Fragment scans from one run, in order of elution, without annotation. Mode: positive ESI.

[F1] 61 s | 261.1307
strong (>30%): 261.1307 261.0941

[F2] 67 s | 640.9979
strong (>30%): 602.0349
medium (5-30%): 275.2211 562.0344 518.0031 301.0159 557.9926 641.0056 466.1009 416.0252 430.9760

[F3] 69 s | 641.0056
strong (>30%): 602.0129
medium (5-30%): 393.9700 496.9710 539.9170 601.8617 267.0150 518.0333 455.9803 417.3648 332.0378

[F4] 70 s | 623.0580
strong (>30%): 540.0441 478.0205 558.0544
medium (5-30%): 476.0244 539.9526 393.9962 456.0168 414.0034 477.9541 331.9739

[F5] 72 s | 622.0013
strong (>30%): 540.0453 478.0254 558.0587
medium (5-30%): 539.9553 476.0273 456.0224 394.0000 541.0518 416.0023 557.9668

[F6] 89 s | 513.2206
strong (>30%): 268.1070 250.0970 251.0818
medium (5-30%): 182.0564 269.1075 205.0826 207.0941 210.0607 265.0605 188.0682

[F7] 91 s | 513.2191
strong (>30%): 268.1053 250.0953
medium (5-30%): 251.0848 269.1082 210.0484 227.0782 205.0758 182.0575 208.0973 269.1373

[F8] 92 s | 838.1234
strong (>30%): 622.0370 217.0989
medium (5-30%): 144.0831 623.0383
weak (<5%): 218.1031

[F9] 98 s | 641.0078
strong (>30%): 602.0261
medium (5-30%): 413.9600 641.0015 381.1518 438.8556 282.9929 603.0385 622.0073 308.9348 577.0841

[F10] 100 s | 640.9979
strong (>30%): 602.0193 228.0255 637.9756 603.0204
medium (5-30%): 253.0752 539.2733 382.9461 347.8603 494.7347 336.0605

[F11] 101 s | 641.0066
strong (>30%): 602.0192
medium (5-30%): 603.0396 581.9997 641.0149 245.9105 558.0251 502.1700 530.9406 295.0665 438.8250

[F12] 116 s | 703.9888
strong (>30%): 643.9989
medium (5-30%): 645.0704 602.0325 645.0155 644.9732 637.9958 658.9769 450.8293 402.7259 425.9546

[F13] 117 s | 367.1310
strong (>30%): 277.0900 207.0560 321.1334 251.0770 321.1068
medium (5-30%): 189.0457 322.1349 233.0676 225.0802 322.0873

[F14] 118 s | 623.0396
strong (>30%): 540.0023 477.9868 558.0117
medium (5-30%): 393.9664 475.9939 455.9883 540.0755 415.9711 541.0075 478.0679

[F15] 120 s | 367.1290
strong (>30%): 207.0592 251.0761 277.1023 321.1472 277.1302 181.0439 207.0186
medium (5-30%): 233.0896 277.0508 251.0371

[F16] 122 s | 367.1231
strong (>30%): 277.1093 207.0706 321.1468 251.0932 321.0573 189.0567 251.0321 251.0592
medium (5-30%): 233.0940 277.0605

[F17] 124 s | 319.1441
strong (>30%): 261.1220
medium (5-30%): 155.0015 170.0891 251.0709 263.1264 137.0074 171.9917 181.0241 215.0418 215.0769

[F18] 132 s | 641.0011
strong (>30%): 602.0211
medium (5-30%): 125.9885 477.9879 459.9409 562.0341 532.0907 185.0470 582.0409 331.0227 640.9929

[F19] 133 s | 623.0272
strong (>30%): 539.9921 477.9786 558.0030
medium (5-30%): 475.9825 455.9758 393.9608 415.9619 413.9714 331.9474 541.0001

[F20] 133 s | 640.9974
strong (>30%): 602.0363 601.9542 313.0015 603.0359
medium (5-30%): 245.0577 540.0117 286.8495 314.9642 517.9858 319.0378

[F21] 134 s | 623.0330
strong (>30%): 623.0281 540.0046 477.9875 558.0135
medium (5-30%): 475.9923 393.9699 455.9862 413.9794 415.9724 541.0092

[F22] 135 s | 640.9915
strong (>30%): 602.0188 602.9989
medium (5-30%): 161.0192 351.9548 413.2601 562.8718 427.0876 601.9171 536.9192 458.0267

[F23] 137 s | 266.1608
strong (>30%): 134.1001 161.1044
medium (5-30%): 162.0962 135.0991 134.0693 146.0557 132.0776 110.0119 130.0669 145.0626

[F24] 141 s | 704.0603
strong (>30%): 644.0703 643.9341
medium (5-30%): 643.8887 645.0799 622.0503 601.9843 431.0159 646.0700 520.0128 372.1800

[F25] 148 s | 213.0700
strong (>30%): 185.0857
medium (5-30%): 167.0648 186.0816 140.0537
weak (<5%): 168.0750 141.0461

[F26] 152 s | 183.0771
strong (>30%): 181.0441 163.0334 161.0683 137.0020 137.0148 100.9921 119.0029 155.0220
medium (5-30%): 139.0332 143.0067

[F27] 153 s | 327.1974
strong (>30%): 164.0948
medium (5-30%): 133.0883 252.0924 264.0991 165.0900 177.1086 97.0297 244.0580 218.0952 325.1637

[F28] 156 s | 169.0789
strong (>30%): 169.0811
medium (5-30%): 115.0589 115.0344 142.0653
weak (<5%): 141.0612 116.0611 143.0702 152.0615 140.0589 155.0506

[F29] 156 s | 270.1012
strong (>30%): 252.0949 207.0737 209.0868 253.1115 182.0855
medium (5-30%): 155.0654 235.0848 207.0377 210.0838 253.0680

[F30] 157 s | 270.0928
strong (>30%): 252.0824 207.0647 253.0920
medium (5-30%): 180.0479 209.0737 182.0733 235.0728 155.0592 183.0757 132.0448

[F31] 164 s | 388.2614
strong (>30%): 133.0827 177.1091
medium (5-30%): 371.2206 239.1490 221.1355 372.2247 134.0856 205.0452 327.1933 195.1122

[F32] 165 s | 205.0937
strong (>30%): 181.0358 163.0271 161.0603 189.0386 183.0780
medium (5-30%): 179.0208 184.0768 100.9918 145.0191 137.0078

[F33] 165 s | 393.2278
strong (>30%): 393.2342
medium (5-30%): 393.1509

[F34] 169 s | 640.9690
strong (>30%): 602.0145
medium (5-30%): 622.0244 540.9922 365.1382 137.0663 318.9897 428.8101 488.8560 292.0307 480.0087

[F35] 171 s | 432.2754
strong (>30%): 133.0853 177.1114
medium (5-30%): 415.2446 221.1345 134.0885 227.1034

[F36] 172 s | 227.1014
strong (>30%): 207.0553 205.0914 227.1046 181.0424 183.0780 161.0658 163.0294
medium (5-30%): 189.0454 225.0715 139.0546

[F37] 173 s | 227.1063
strong (>30%): 207.0523 181.0371 163.0289
medium (5-30%): 189.0404 205.0910 161.0658 145.0127 183.0790 225.0640 205.0291

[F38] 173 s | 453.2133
strong (>30%): 451.2068 453.2078 393.2062
medium (5-30%): 394.2065 233.0744 451.1366 393.1557
weak (<5%): 319.1010 451.1007

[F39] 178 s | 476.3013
strong (>30%): 133.0806 177.1067
medium (5-30%): 459.1742 459.3431 249.1458 134.0734 459.2311 221.1304 131.0632 134.1035

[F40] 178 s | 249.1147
strong (>30%): 207.0567 249.1183 227.0963 233.0733 161.0670 181.0403 205.0959
medium (5-30%): 183.0789 225.0690 189.0495

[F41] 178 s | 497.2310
strong (>30%): 495.2989 495.2245 142.9267 432.1976 128.1130 360.1603 98.0388 98.9633 495.1120 365.1921

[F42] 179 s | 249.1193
strong (>30%): 207.0533 233.0649 227.1042 163.0260 181.0386 183.0769 161.0596
medium (5-30%): 225.0590 139.0465 189.0341

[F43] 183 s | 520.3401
strong (>30%): 133.0840 177.1090
medium (5-30%): 503.2961 221.1324 134.0881

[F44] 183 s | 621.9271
strong (>30%): 539.9970 477.9789 558.0051
medium (5-30%): 475.9879 393.9653 455.9830 415.9622 541.0027 413.9713 331.9505

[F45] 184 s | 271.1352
strong (>30%): 251.0735 207.0505 233.0651 249.1098 227.0972
medium (5-30%): 181.0350 189.0374 161.0593 225.0566 163.0247

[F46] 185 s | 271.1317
strong (>30%): 251.0801 271.1280 207.0541 233.0746
medium (5-30%): 249.1171 183.0754 181.0423 163.0297 250.1146 252.0853

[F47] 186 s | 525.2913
strong (>30%): 525.3144
medium (5-30%): 525.2291

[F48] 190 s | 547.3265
strong (>30%): 133.0818 177.1044
medium (5-30%): 134.0845 175.1013 131.0542 131.0696 239.1349 221.1342 299.0604 122.0640

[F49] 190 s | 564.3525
strong (>30%): 133.0883 133.0673 177.0919 177.1179
medium (5-30%): 221.1448 131.0548 547.3903 547.2553 134.0938 547.2845

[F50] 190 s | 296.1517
strong (>30%): 146.0448 278.0758 279.1266 281.1028 294.0321 193.0356 252.1059 249.0537 175.0535 178.0201

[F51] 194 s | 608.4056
strong (>30%): 133.0822 177.1094
medium (5-30%): 591.3415 221.1299 131.0686 592.3485 175.0970
weak (<5%): 327.1936 283.1569

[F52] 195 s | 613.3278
strong (>30%): 272.0072 361.0963 330.1037 343.1012 170.0958 168.9794 306.1628 305.1540 200.0729 153.0899

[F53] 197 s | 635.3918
strong (>30%): 133.0805 177.1058
medium (5-30%): 175.0876 134.0835 131.0698 221.1294 178.1102

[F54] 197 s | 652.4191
strong (>30%): 133.0796 177.1033
medium (5-30%): 177.0733 178.1062 221.1260 175.0876 635.3235
weak (<5%): 134.0812 635.4226 219.1149

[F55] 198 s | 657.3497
strong (>30%): 657.3723 657.2854

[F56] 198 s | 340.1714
strong (>30%): 319.0876 133.0862 323.0644 185.0810 199.0684 223.0133 296.1056 322.1173 207.0640 243.0471

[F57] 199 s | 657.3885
strong (>30%): 388.0444 483.4909 375.1099 399.0585 319.0666 499.0779 655.2366 301.1198 473.5305 424.0014

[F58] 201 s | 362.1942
strong (>30%): 359.6984 359.6662 177.1151 337.6761 360.2117 360.1789 287.1362 207.0504 178.1277 321.1233

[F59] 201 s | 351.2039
strong (>30%): 133.0832 177.1084 134.0866 175.0947 221.1418
medium (5-30%): 349.1937 144.0786 135.1013 347.1676 109.0604

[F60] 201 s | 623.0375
strong (>30%): 540.0031 623.0296 477.9886 558.0164
medium (5-30%): 475.9927 393.9675 455.9879 413.9786 415.9696 541.0091

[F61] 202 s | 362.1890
strong (>30%): 362.1861 251.0797
medium (5-30%): 133.0894 143.0685 218.0935 277.0959 241.1132 179.0258 260.1399 163.0730

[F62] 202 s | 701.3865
strong (>30%): 644.0319
medium (5-30%): 188.0557 198.0123 175.0775 646.3116 466.0928 557.3167 643.9528 520.0078 507.1321

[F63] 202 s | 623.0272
strong (>30%): 540.0040 623.0323 477.9875 558.0142
medium (5-30%): 475.9924 393.9689 455.9869 413.9747 415.9702 541.0095

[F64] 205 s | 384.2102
strong (>30%): 384.2047
medium (5-30%): 133.0820 177.1068 251.0779 381.6971 261.1311 192.1137 382.2589 277.1110 313.0912

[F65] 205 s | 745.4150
strong (>30%): 705.9672 128.0618 671.8398 167.0512 390.1943 237.0122 241.1080 568.0702 124.0446 617.7587

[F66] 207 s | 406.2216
strong (>30%): 406.2217
medium (5-30%): 175.0524 133.0886 251.0870 403.7088 221.1396 188.0776 177.1137 404.0703 178.1191

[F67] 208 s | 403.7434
strong (>30%): 177.1078 133.0828 277.1089 141.9990 251.0616 245.0854 359.2654 209.0976 156.0844 134.0200

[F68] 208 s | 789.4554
strong (>30%): 166.0877 194.9924 709.3337 147.0761 561.4500 634.9363 283.1748 636.9633 637.9639 644.0646

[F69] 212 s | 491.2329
strong (>30%): 403.1938 289.1569 120.0774 328.0961 256.0346 295.1696 137.0409 187.0312 263.1391 172.9941

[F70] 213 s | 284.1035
strong (>30%): 185.0723
medium (5-30%): 213.0651 186.0727 167.0639

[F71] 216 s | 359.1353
strong (>30%): 198.0679 341.1359 213.0608
medium (5-30%): 214.0519 197.0612 232.0832 171.0638 199.0790 232.0500 216.0865

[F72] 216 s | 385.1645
strong (>30%): 198.1040
medium (5-30%): 144.0804 157.0714 146.0616 199.1074 147.0667 243.1027 198.0744 200.1142 297.0976

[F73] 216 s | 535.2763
strong (>30%): 146.0532 186.0576 475.1583 533.3164 256.0553 202.0433 156.0991 315.1693 213.0215 169.0732

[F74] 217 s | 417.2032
strong (>30%): 188.0707 371.2320 162.0578 146.0637 174.0228 355.2205 188.1112 171.0330 415.1510 153.0493

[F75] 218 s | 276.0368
strong (>30%): 258.0316 240.0206
medium (5-30%): 259.0328 212.0229 184.0295 241.0241 260.0290
weak (<5%): 140.0555

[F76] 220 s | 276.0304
strong (>30%): 258.0272 240.0138
medium (5-30%): 212.0167 259.0315 184.0206 241.0202 140.0487 260.0266

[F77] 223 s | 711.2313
strong (>30%): 250.1185 136.0650 182.0550
medium (5-30%): 444.1338 462.1313 194.0595 97.0313 182.0275 445.1534 251.1255

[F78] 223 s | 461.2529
strong (>30%): 136.0607 178.1217 182.0455 250.1201 159.0995 97.0233 209.0586 309.0811 287.1549 130.0647

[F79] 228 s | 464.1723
strong (>30%): 188.0751 277.1142 260.0863 234.0910 260.1127 130.0645 464.1708 248.1136 170.0569 317.1060

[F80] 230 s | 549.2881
strong (>30%): 375.2067 375.1642 202.1186
medium (5-30%): 327.0734 503.3662 529.1783 133.0942 201.1068 225.1188 247.1274

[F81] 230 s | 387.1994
strong (>30%): 137.0487 265.0460 227.0790 144.0421 251.1107 109.0919 214.1216 263.0908 219.0387 343.0693

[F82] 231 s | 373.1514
strong (>30%): 198.0724 198.0808 355.1149 355.1562 355.1761 232.0948
medium (5-30%): 214.0772 232.0647 199.0627 213.0725

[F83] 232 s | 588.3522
strong (>30%): 201.1084
medium (5-30%): 245.1326 289.1452 202.1202 377.2059
weak (<5%): 175.0851 333.1595 557.9734 202.1550

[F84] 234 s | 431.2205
strong (>30%): 243.1201 215.1285 174.0755 210.0667 244.1208 146.0566 206.0918 283.1003 304.1059 187.0467

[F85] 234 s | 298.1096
strong (>30%): 185.0695 213.0652
medium (5-30%): 186.0695 167.0625 195.0491 213.0317
weak (<5%): 186.0320

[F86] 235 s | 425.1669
strong (>30%): 379.1436 338.1512 336.1382 408.1168 382.1391 273.0818 288.0916 362.1230 364.1305 246.0932

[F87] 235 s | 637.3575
strong (>30%): 591.3875 201.0899 202.1305 463.2657 635.2825 203.1075 394.0290 397.1531 439.1147 517.9965

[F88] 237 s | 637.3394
strong (>30%): 637.3340
medium (5-30%): 463.2959 130.0138 377.0879 223.0452 295.1294 365.0941 388.1520 326.1429 530.1792

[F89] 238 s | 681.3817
strong (>30%): 679.3654 622.0324 127.0335 141.1027 246.1386 422.2453 457.0500 639.9702 316.1490 589.6635

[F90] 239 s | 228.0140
strong (>30%): 172.0233 184.0208
medium (5-30%): 140.0473 173.0174 157.0308 145.0105 200.0240 132.0530 158.0396 175.0337

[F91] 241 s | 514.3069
strong (>30%): 215.1263
medium (5-30%): 259.1539 216.1243 125.0977 197.1245 303.1712
weak (<5%): 197.1044 197.0957

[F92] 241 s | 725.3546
strong (>30%): 201.1090 723.3924 115.0349 398.1688 285.0522 346.1476 175.0973 267.1942 499.1186 708.4576

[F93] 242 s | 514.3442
strong (>30%): 215.1355 216.1340
medium (5-30%): 215.0934 197.1283 137.0351 107.0812 259.1544 267.1026 215.0586 130.0776

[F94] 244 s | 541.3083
strong (>30%): 215.1351
medium (5-30%): 259.1652 216.1407 303.1893
weak (<5%): 197.1166

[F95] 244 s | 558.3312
strong (>30%): 215.1399
medium (5-30%): 259.1702 216.1443 303.1993

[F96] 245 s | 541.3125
strong (>30%): 215.1226
medium (5-30%): 216.1449 261.9819 259.1444 216.1300 197.1088 189.1010 99.0452 133.0772 217.1616

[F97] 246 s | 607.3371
strong (>30%): 607.3423
weak (<5%): 216.1272 419.2410 215.1071 215.1285 216.0889 217.1416 420.2346 605.3565

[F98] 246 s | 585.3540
strong (>30%): 215.1283
medium (5-30%): 259.1647 216.1238 241.1434 303.1721 197.1128
weak (<5%): 125.0917 303.1342

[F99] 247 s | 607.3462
strong (>30%): 573.2191 285.1196 420.2736 444.2456 605.4255 422.1884 566.2708 605.2993 563.7893 322.1447

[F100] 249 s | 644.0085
strong (>30%): 215.1253
medium (5-30%): 259.1530 303.1680 216.1227
weak (<5%): 197.1178

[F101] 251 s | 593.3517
strong (>30%): 593.3599 591.3242
medium (5-30%): 322.0803 316.9833 111.0703 223.0934 392.0524 197.0557 349.9737 250.0960

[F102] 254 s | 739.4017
strong (>30%): 739.4126
medium (5-30%): 737.3884 135.0920 317.0060 216.1203 735.5178 677.2974 398.4878 427.0220 348.2197

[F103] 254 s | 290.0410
strong (>30%): 244.0568 244.0154 215.9749 216.0144
medium (5-30%): 245.0159 160.0184 210.0677 245.0491 227.0008 227.0288

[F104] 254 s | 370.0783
strong (>30%): 273.0334 144.0464 181.0493 324.0786
medium (5-30%): 274.0401 255.0298 273.9837 145.0481 129.9750 227.0504

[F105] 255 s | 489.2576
strong (>30%): 266.1076 134.1128 148.0507 473.0828 135.0997 188.0570 123.0785 215.0844 252.9205 384.0649

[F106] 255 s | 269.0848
strong (>30%): 223.0984 223.0780 185.0688 167.0662
medium (5-30%): 224.0909 251.0913 222.9883 251.0403 206.0694 213.0649

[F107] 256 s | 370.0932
strong (>30%): 144.0411 273.0277
medium (5-30%): 181.0393 129.9919 324.0628 274.0361 272.9745 255.0106 145.0477 180.9953

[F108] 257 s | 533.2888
strong (>30%): 130.0662 331.1497 331.1855 202.0401 168.0813 153.0418 359.2797 531.3004 165.0207 144.0750

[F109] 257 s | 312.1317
strong (>30%): 185.0735 213.0669
medium (5-30%): 167.0644 186.0790 310.1487 167.0412 186.0338 186.0556 266.1423 195.0335

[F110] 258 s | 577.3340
strong (>30%): 375.2072 574.3046 230.1562
medium (5-30%): 375.1661

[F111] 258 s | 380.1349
strong (>30%): 263.0706
medium (5-30%): 281.0769 264.0870 309.0746 206.0883 309.0348
weak (<5%): 282.0774 282.1150 291.0865 207.0890

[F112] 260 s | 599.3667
strong (>30%): 229.1423
medium (5-30%): 273.1659 230.1466 211.1296 317.1826
weak (<5%): 139.1091

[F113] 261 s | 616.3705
strong (>30%): 229.1287
medium (5-30%): 273.1536 230.1487 317.1823 317.2359 273.1938 121.0838 139.0937 162.0526 352.1532

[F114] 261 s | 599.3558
strong (>30%): 229.1334
medium (5-30%): 230.1411 317.1734 273.1594 273.1798 273.2230 211.1219 274.1865 204.1366 273.1275

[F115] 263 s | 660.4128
strong (>30%): 229.1359
medium (5-30%): 317.1913 273.1570 229.0882 230.1399 133.0806 274.1626 361.2066
weak (<5%): 255.1488 273.1137

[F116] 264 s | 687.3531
strong (>30%): 229.1467
medium (5-30%): 133.0818 273.1454 230.1205 211.1127 317.1651 230.1539 317.2001 230.0911 121.0960

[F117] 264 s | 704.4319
strong (>30%): 229.1294
medium (5-30%): 273.1507 317.1758 273.2016 643.9941 643.9679 255.1497 230.1383 317.1481 274.1461

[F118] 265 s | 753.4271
strong (>30%): 230.1379 229.1664 229.1384 231.1542 750.4190 365.1261 750.2481 321.0591 751.2031 122.0882

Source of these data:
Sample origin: Actinomycetes
Study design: Actinomycete strains were extracted with different solvents and profiled by LC-MS/MS to mine peptides and other novel compounds. The design compares extracts of several strains and extraction fractions.
Study: T ISH SEVEN STRAIN MODELLING
